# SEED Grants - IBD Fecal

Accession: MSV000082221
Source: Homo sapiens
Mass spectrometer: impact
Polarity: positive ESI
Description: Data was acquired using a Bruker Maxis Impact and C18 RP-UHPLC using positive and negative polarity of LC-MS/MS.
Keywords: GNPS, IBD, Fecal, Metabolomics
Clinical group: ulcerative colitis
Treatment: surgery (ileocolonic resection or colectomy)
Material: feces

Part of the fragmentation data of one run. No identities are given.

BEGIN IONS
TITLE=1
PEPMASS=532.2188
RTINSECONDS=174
473.1451 100
474.1504 30
275.0905 15
532.2191 10
297.1110 7
265.0856 6
325.1115 6
342.1104 5
293.0807 5
475.1466 3
231.0679 3
END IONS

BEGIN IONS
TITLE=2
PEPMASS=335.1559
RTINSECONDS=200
266.1048 100
265.0986 95
293.0945 62
335.1555 23
251.0825 16
161.0650 10
294.0945 8
267.1097 7
207.0545 7
291.1270 6
166.0876 6
120.0834 6
249.1034 6
313.1456 5
180.1041 5
233.0976 5
277.0967 5
163.0290 4
188.0702 4
END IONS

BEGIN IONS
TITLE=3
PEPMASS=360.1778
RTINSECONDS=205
360.1770 100
207.0561 32
180.1006 30
END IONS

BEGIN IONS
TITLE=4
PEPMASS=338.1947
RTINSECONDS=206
265.1005 100
233.0718 78
266.1062 77
315.1558 70
251.0857 50
164.0709 45
207.0575 45
240.1151 45
163.0292 42
196.0884 40
277.0981 37
293.0936 35
189.0421 30
END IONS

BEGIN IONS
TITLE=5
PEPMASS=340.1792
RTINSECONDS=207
338.1525 100
265.0967 80
266.1093 72
164.0721 54
340.1836 54
165.0730 48
337.6735 46
293.0946 44
180.1042 41
196.1003 39
136.0801 38
END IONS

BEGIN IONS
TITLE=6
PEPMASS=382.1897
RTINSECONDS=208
382.1892 100
120.0813 26
379.6846 21
379.1819 11
161.0668 10
339.0847 10
312.1000 8
163.0284 7
297.0753 6
380.1974 6
110.0728 6
END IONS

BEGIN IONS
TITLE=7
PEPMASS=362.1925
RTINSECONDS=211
362.1916 100
133.0669 48
359.6861 39
204.1099 29
360.1776 27
207.0547 26
150.0896 26
99.0457 25
END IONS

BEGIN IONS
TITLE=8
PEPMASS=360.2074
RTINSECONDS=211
251.0808 100
277.0955 80
196.0868 80
133.0645 58
207.0544 57
166.0880 47
185.0722 47
233.0702 46
126.0937 43
END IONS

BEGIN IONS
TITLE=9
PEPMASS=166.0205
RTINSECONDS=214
166.0206 100
137.0177 59
134.0480 49
138.0241 15
133.0397 13
80.0519 8
108.0448 7
105.0446 4
139.0115 4
138.0009 3
106.0320 3
148.0112 3
111.0126 2
81.0342 2
111.9982 2
END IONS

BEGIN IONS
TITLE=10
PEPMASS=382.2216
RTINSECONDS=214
240.1156 100
180.1038 97
251.0804 79
262.1250 56
207.0581 49
89.0628 47
181.1036 40
133.0841 40
226.0919 38
END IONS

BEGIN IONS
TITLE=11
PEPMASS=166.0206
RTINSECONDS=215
166.0206 100
137.0182 53
134.0481 45
133.0398 10
138.0231 9
80.0512 8
108.0445 8
105.0463 5
148.0084 5
84.9646 4
107.0381 4
139.0117 3
135.0517 3
95.0386 3
END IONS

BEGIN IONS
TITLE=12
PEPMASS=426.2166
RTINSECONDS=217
426.2152 100
423.7156 14
423.2074 13
349.1818 8
89.0609 6
251.0824 5
419.2238 5
277.0976 5
347.1714 5
207.0533 4
180.1044 4
260.1146 3
99.0462 3
161.0681 3
393.2117 3
424.7126 3
133.0880 3
233.0743 3
321.1280 3
227.1124 3
END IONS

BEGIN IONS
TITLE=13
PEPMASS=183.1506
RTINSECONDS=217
166.0205 100
136.0767 24
137.0172 23
122.0611 18
108.0808 17
134.0491 11
106.0662 9
167.0215 9
138.0253 7
107.0725 6
133.0398 5
139.0133 4
72.0822 4
END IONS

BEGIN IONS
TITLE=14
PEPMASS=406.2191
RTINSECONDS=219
406.2185 100
261.1036 76
403.7064 18
262.1054 17
404.2025 16
144.0773 14
404.7110 13
133.0901 11
180.0993 10
289.0963 9
271.0932 9
120.0828 9
166.0878 8
251.0733 8
END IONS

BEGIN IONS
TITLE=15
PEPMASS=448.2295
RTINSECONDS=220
448.2300 100
445.2206 15
445.7217 9
391.1963 4
331.1725 3
435.2166 3
347.1709 3
446.2431 3
180.1010 3
302.1623 3
89.0592 3
251.0837 3
446.2174 3
349.1872 2
423.2069 2
437.2373 2
261.1258 2
419.2179 2
277.0945 2
189.0397 2
99.0472 2
227.1044 2
233.0674 2
133.0884 2
359.1535 2
303.1508 2
183.0765 2
405.1476 2
305.1582 2
393.2118 2
423.7102 2
166.0885 1
END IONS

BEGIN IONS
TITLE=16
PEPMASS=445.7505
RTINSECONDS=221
301.1549 100
444.2479 45
152.0728 35
126.0913 25
166.0863 20
133.0847 19
302.1647 18
227.1183 17
393.2140 15
361.1362 14
173.1310 14
375.2076 14
168.1022 13
END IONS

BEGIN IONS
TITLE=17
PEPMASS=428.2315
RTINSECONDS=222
428.2319 100
426.2162 22
425.7219 21
425.2192 15
89.0610 13
426.7279 8
180.1048 7
133.0885 7
166.0883 7
277.0943 7
168.1008 6
177.1123 6
END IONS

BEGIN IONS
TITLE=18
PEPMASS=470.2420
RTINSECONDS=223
470.2430 100
467.2336 15
467.7350 14
468.2368 4
391.1951 3
233.0733 2
349.1797 2
435.2201 2
437.2317 2
120.0833 2
468.7340 2
251.0806 2
133.0879 2
110.0723 2
375.2055 2
136.0761 2
419.2169 2
156.0759 1
348.1708 1
409.1638 1
445.2293 1
277.0980 1
99.0458 1
126.0927 1
177.1122 1
347.1615 1
144.0796 1
159.0890 1
331.1707 1
89.0620 1
365.1458 1
END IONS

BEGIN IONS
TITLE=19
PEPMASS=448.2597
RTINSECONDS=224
133.0892 100
177.1144 87
89.0609 79
144.0790 79
99.0451 65
445.7180 64
337.1690 62
180.1018 61
END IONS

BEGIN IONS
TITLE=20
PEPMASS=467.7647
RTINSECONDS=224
345.1799 100
180.1025 85
156.0747 67
437.2361 60
393.2106 55
445.2130 55
202.0854 54
347.1738 54
END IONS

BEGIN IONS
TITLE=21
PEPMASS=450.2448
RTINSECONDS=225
450.2436 100
448.2271 23
447.2372 20
447.7387 11
448.7337 10
180.1023 9
448.0783 7
233.0744 5
165.0101 5
89.0593 5
136.0756 4
126.0922 4
211.0560 4
236.0361 4
205.0693 4
END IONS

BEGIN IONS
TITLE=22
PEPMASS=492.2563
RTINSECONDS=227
492.2548 100
489.7491 8
489.2489 7
180.1044 6
490.2478 5
412.3228 4
133.0884 4
277.1009 3
321.1261 2
349.1733 2
467.2380 2
120.0810 2
END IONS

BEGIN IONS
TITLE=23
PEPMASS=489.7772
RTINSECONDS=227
180.1023 100
437.2324 50
393.2092 46
412.3203 44
150.0927 40
303.1740 39
END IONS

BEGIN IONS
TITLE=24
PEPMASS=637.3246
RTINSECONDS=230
344.1743 100
637.3238 43
343.1665 39
345.1778 22
469.2577 21
512.2393 14
633.8404 13
634.3428 12
470.2639 7
513.2428 5
634.8425 4
END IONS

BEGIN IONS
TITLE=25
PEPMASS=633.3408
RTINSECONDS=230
633.3376 100
344.1745 76
343.1663 30
630.3300 27
469.2583 16
630.8334 16
512.2397 10
631.3319 7
133.0860 7
345.1788 6
510.2261 5
393.2136 4
177.1148 4
470.2631 3
89.0607 3
155.0730 2
END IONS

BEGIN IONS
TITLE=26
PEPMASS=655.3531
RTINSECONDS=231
655.3516 100
652.3418 30
652.8440 17
653.3447 8
133.0868 3
437.2381 3
653.8486 3
393.2127 2
261.1325 2
349.1820 2
177.1146 1
481.2585 1
525.2854 1
305.1603 1
89.0613 1
630.3342 1
END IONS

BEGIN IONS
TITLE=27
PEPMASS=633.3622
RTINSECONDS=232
344.1744 100
343.1666 48
133.0869 42
630.3304 35
469.2578 33
630.8360 30
89.0624 21
177.1130 18
631.3267 13
512.2421 12
345.1800 11
180.1032 8
437.2361 8
243.1250 8
175.0921 7
137.0628 7
155.0749 6
393.2081 6
468.2449 6
470.2612 6
111.0448 6
349.1857 5
481.2675 5
199.0974 5
510.2180 5
419.2252 4
287.1557 4
305.1579 4
507.2924 4
134.0881 4
87.0454 4
269.1427 3
283.1805 3
613.3463 3
124.0844 3
81.0344 3
END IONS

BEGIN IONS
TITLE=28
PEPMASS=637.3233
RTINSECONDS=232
344.1733 100
637.3271 54
343.1652 44
469.2592 30
633.8415 30
634.3395 23
345.1786 20
512.2402 18
133.0863 11
470.2643 7
634.8433 7
513.2463 6
89.0612 5
635.3000 5
510.2252 4
155.0683 3
END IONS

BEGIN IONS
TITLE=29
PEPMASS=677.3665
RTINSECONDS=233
677.3643 100
674.3566 25
674.8569 17
675.3568 9
133.0871 5
675.8593 4
89.0615 3
349.1858 2
652.3489 2
481.2643 2
177.1135 1
393.2106 1
305.1612 1
525.2911 1
437.2357 1
261.1340 1
111.0465 1
155.0710 1
591.3091 1
375.1993 1
199.0978 1
END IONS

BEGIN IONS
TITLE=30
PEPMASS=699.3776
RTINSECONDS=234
699.3782 100
696.3691 25
696.8676 21
697.3674 11
133.0865 9
89.0621 5
177.1141 4
697.8745 4
437.2379 4
305.1598 4
349.1817 3
481.2637 3
393.2155 2
111.0457 2
331.1724 2
525.2797 2
565.2822 2
243.1188 2
155.0653 1
375.2028 1
180.0998 1
674.8528 1
87.0472 1
END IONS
